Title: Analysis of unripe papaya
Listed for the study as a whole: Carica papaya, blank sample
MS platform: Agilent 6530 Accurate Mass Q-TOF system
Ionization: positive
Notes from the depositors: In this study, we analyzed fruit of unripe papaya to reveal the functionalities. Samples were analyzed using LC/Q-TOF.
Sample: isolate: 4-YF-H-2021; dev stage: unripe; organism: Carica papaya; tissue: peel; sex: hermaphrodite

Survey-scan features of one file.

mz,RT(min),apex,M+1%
121.051,18.32,3.4e4,-
245.170,18.43,2.9e4,33
237.172,18.45,3.8e3,-
270.206,18.54,8.5e4,18
239.188,18.62,8.4e4,31
477.368,18.62,4.5e4,30
923.012,18.65,1.6e4,-
922.010,18.68,8.5e4,-
121.051,18.68,3.7e4,-
924.015,18.68,3.1e3,-
251.185,18.74,5.2e3,-
354.176,18.78,4.8e3,-
165.054,18.85,4.7e3,-
147.044,18.86,9.9e3,-
457.120,18.88,7.8e3,22
404.095,18.89,1.8e4,24
254.193,18.89,6.0e3,-
399.139,18.90,7.7e4,20
420.068,18.90,8.5e3,20
382.113,18.91,4.1e3,-
427.170,18.92,5.0e3,-
147.044,19.02,7.5e3,17
165.054,19.03,3.7e3,-
922.010,19.05,8.3e4,20
121.051,19.05,3.4e4,-
81.938,19.07,4.0e3,-
924.014,19.09,3.2e3,-
923.012,19.22,1.6e4,-
177.054,19.23,4.1e3,-
403.258,19.25,6.7e3,32
922.010,19.42,8.0e4,-
121.051,19.42,3.8e4,-
149.044,19.43,1.3e4,-
923.012,19.59,1.5e4,-
922.010,19.78,7.3e4,-
121.051,19.78,4.0e4,-
101.096,19.84,4.0e3,-
180.159,19.84,3.3e3,-
163.133,19.85,7.6e4,10
107.071,19.85,2.0e4,8
185.115,19.86,5.3e3,-
89.060,19.87,1.0e4,-
163.235,19.87,3.5e3,-
197.117,19.93,6.5e3,-
922.010,20.15,8.2e4,19
121.051,20.15,4.4e4,-
493.363,20.42,1.3e4,32
121.051,20.48,4.0e4,8
922.010,20.49,7.5e4,-
923.012,20.51,1.5e4,18
140.953,20.62,3.2e3,-
121.051,20.85,3.9e4,-
922.010,20.88,7.6e4,19
923.012,20.94,1.5e4,-
922.010,21.25,7.7e4,-
121.051,21.25,4.4e4,-
922.010,21.61,6.8e4,21
121.051,21.62,4.1e4,-
923.012,21.83,1.4e4,-
122.053,21.94,3.2e3,-
922.010,21.97,6.9e4,-
121.051,21.97,4.1e4,-
188.200,22.26,6.2e3,-
143.070,22.31,3.8e3,-
922.010,22.35,6.7e4,21
121.051,22.35,4.2e4,9
923.012,22.47,1.2e4,-
246.242,22.68,1.1e4,-
158.968,22.69,3.2e3,-
922.010,22.71,6.6e4,-
121.051,22.71,4.3e4,-
122.053,22.90,3.5e3,-
923.012,22.95,1.3e4,-
244.191,23.05,5.0e3,21
226.179,23.05,4.2e3,20
922.010,23.08,6.4e4,-
121.051,23.08,4.2e4,-
492.331,23.08,4.2e3,31
922.010,23.44,6.2e4,21
121.051,23.44,4.2e4,-
122.053,23.50,3.3e3,-
489.331,23.62,4.9e3,32
191.163,23.66,5.9e3,-
163.075,23.71,5.1e3,-
922.010,23.81,6.6e4,20
121.051,23.81,4.2e4,-
491.346,23.92,6.3e3,-
308.207,24.11,3.1e3,-
923.012,24.15,1.2e4,-
922.010,24.17,6.6e4,-
121.051,24.17,5.4e4,-
163.075,24.19,2.7e4,-
262.112,24.19,3.4e3,-
105.034,24.20,3.9e3,-
240.131,24.20,3.4e3,-
164.078,24.21,3.4e3,-
262.114,24.21,3.1e3,-
240.131,24.41,1.3e4,16
59.050,24.41,1.0e4,-
164.079,24.41,7.7e3,-
284.185,24.41,3.8e3,-
117.091,24.42,1.1e4,-
261.109,24.42,5.3e4,15
239.127,24.43,8.5e4,-
163.075,24.43,6.8e4,-
105.034,24.43,8.9e3,-
277.083,24.43,4.4e3,-
122.053,24.45,3.3e3,-
922.010,24.54,5.7e4,20
121.051,24.54,4.3e4,-
205.143,24.56,2.2e4,-
87.044,24.56,1.1e4,-
222.170,24.57,5.6e3,-
229.198,24.84,4.3e3,-
922.010,24.87,5.9e4,20
250.177,24.87,3.4e3,-
122.053,24.88,3.8e3,-
228.195,24.88,2.6e4,-
121.051,24.90,4.9e4,-
274.274,24.96,7.4e4,17
192.137,25.02,4.1e3,-
230.247,25.08,5.9e3,22
922.010,25.26,5.8e4,21
121.051,25.26,5.2e4,7
158.154,25.47,1.9e4,13
237.112,25.49,7.3e3,19
115.076,25.49,4.9e3,-
922.010,25.57,5.9e4,-
121.051,25.62,5.0e4,9
923.012,25.62,1.2e4,-
121.051,25.95,5.2e4,-
922.010,25.98,5.8e4,19
122.053,25.98,3.8e3,-
258.242,26.01,4.0e3,-
387.180,26.21,1.6e4,-
404.206,26.22,1.4e4,25
388.183,26.23,4.3e3,-
178.122,26.25,4.4e3,19
122.054,26.29,4.0e3,-
922.010,26.34,6.8e4,21
121.051,26.34,6.3e4,-
230.247,26.43,1.8e4,17
922.010,26.70,5.4e4,23
121.051,26.70,5.7e4,7
922.010,27.06,5.7e4,20
121.051,27.06,5.6e4,7
177.054,27.08,4.9e3,-
149.024,27.08,3.4e3,-
302.305,27.25,1.0e4,27
122.054,27.25,3.8e3,-
327.008,27.31,5.9e3,14
922.010,27.42,5.5e4,21
121.051,27.42,5.5e4,-
922.010,27.75,5.6e4,-
122.053,27.75,4.1e3,-
121.051,27.78,5.6e4,-
923.012,27.78,1.1e4,-
437.193,27.83,3.3e3,-
416.214,27.83,7.4e3,23
460.269,27.83,4.1e3,-
415.211,27.84,2.6e4,-
432.237,27.84,2.1e4,30
111.117,28.07,7.6e3,-
129.127,28.08,1.1e4,14
121.051,28.14,6.6e4,-
922.010,28.14,5.7e4,22
923.012,28.48,1.2e4,-
122.053,28.49,4.7e3,-
121.051,28.50,6.3e4,-
922.010,28.50,5.7e4,-
239.129,28.51,3.1e3,-
217.179,28.69,3.8e3,-
69.070,28.69,5.2e3,-
199.169,28.70,2.9e4,-
111.117,28.70,2.3e4,10
200.172,28.71,4.0e3,-
163.038,28.85,3.5e3,-
121.051,28.87,6.2e4,8
922.010,28.87,5.2e4,20
532.347,28.92,6.2e3,32
353.268,28.92,5.3e3,-
537.302,28.92,4.4e3,29
231.159,29.01,3.4e3,-
195.102,29.04,7.0e3,14
114.091,29.15,3.2e3,-
121.051,29.20,7.4e4,-
922.010,29.20,5.7e4,-
923.012,29.22,1.2e4,-
122.054,29.22,5.1e3,-
304.299,29.33,1.3e4,-
305.302,29.35,3.4e3,-
923.012,29.38,1.0e4,17
221.117,29.44,3.5e3,-
200.200,29.50,3.6e3,-
922.010,29.56,5.3e4,-
330.336,29.57,6.6e4,21
121.051,29.59,6.5e4,7
286.310,29.70,1.2e4,-
267.158,29.86,6.8e3,-
149.059,29.87,3.5e3,-
